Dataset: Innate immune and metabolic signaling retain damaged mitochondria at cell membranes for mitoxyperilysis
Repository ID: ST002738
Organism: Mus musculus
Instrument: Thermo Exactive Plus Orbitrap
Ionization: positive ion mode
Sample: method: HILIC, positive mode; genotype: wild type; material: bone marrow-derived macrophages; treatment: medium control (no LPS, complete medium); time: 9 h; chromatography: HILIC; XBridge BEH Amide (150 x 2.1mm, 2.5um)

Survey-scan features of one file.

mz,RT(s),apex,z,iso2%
103.0864,5,9.7e5,-,-
135.0788,7,2.6e6,-,-
94.0524,7,2.2e6,-,-
125.0819,7,1.3e6,-,-
112.0629,7,1.2e6,-,-
74.1129,7,9.9e5,-,-
140.0578,7,5.0e5,-,-
142.0972,7,4.6e5,-,-
111.0789,7,4.1e5,-,-
175.0975,7,2.0e5,-,-
87.0915,9,2.3e6,-,-
127.0994,9,5.9e5,-,-
199.0008,9,3.4e5,-,-
289.1675,9,3.2e5,-,-
291.1646,9,3.0e5,-,-
184.1652,9,2.3e5,-,-
74.1055,9,2.1e5,-,-
104.0235,9,1.9e5,-,-
184.1805,12,1.2e6,-,-
74.1134,12,1.1e6,-,-
74.0800,12,6.9e5,-,-
209.9974,12,4.5e5,-,-
74.1031,12,3.8e5,-,-
388.2678,12,2.6e5,-,-
239.1052,12,2.5e5,-,-
145.9852,12,2.1e5,-,-
143.1541,14,1.2e6,-,-
74.0896,14,3.5e5,-,-
74.0795,16,9.9e5,-,-
74.1128,19,7.4e5,-,-
74.0792,21,8.3e5,-,-
124.1228,23,3.3e5,-,-
109.0758,23,2.3e5,-,-
124.0763,25,9.6e5,-,-
119.0814,25,9.5e5,-,-
74.1131,25,8.7e5,-,-
71.0684,28,1.4e6,-,-
74.1123,28,2.1e5,-,-
212.2117,30,1.2e6,-,-
74.1134,30,1.0e6,-,-
238.2270,30,1.0e6,1,-
187.1802,30,6.7e5,-,-
313.2918,30,2.6e5,-,-
125.0820,35,2.1e6,-,-
71.0685,35,1.5e6,-,-
74.1132,35,1.0e6,-,-
74.0897,35,2.7e5,-,-
96.0806,37,1.3e6,-,-
74.0794,37,6.5e5,-,-
160.1523,37,2.8e5,-,-
112.0867,39,1.8e6,-,-
151.0976,39,1.4e6,-,-
126.1024,39,1.4e6,-,-
74.1130,39,1.0e6,-,-
165.1132,39,7.4e5,-,-
153.1132,39,6.9e5,-,-
140.1180,39,6.6e5,-,-
190.1084,39,6.0e5,-,-
217.1190,39,5.4e5,-,-
178.1084,39,5.2e5,-,-
192.1240,39,4.9e5,-,-
176.0928,39,4.0e5,-,-
177.1131,39,3.4e5,-,-
139.0976,39,3.4e5,-,-
73.0760,39,2.5e5,-,-
115.0864,39,2.5e5,-,-
204.1240,39,2.5e5,-,-
164.0928,39,2.3e5,-,-
152.1180,39,1.9e5,-,-
82.0481,41,1.9e6,-,-
96.0680,41,6.7e5,-,-
83.0494,41,6.2e5,-,-
148.0867,41,4.4e5,-,-
100.0585,41,4.3e5,-,-
206.1032,41,3.2e5,-,-
128.0816,41,3.1e5,-,-
109.0633,41,2.7e5,-,-
203.1117,41,2.6e5,-,-
155.0925,41,2.1e5,-,-
183.0874,41,2.1e5,-,-
159.0663,41,1.9e5,-,-
188.0927,41,1.8e5,-,-
124.0763,44,1.1e6,-,-
99.0789,44,1.0e6,-,-
75.0551,44,3.6e5,-,-
197.1030,44,2.9e5,-,-
158.1286,44,2.6e5,-,-
160.0741,44,2.6e5,-,-
101.0663,44,2.2e5,-,-
117.0657,44,2.2e5,-,-
124.1017,44,1.9e5,-,-
124.0505,46,1.2e6,-,-
74.0793,46,9.9e5,-,-
123.0427,46,2.2e5,-,-
162.0897,48,5.7e5,-,-
299.2934,51,4.9e5,-,-
243.1345,51,4.3e5,-,-
124.1237,51,3.4e5,-,-
202.1084,53,2.4e6,-,-
124.0763,53,1.1e6,-,-
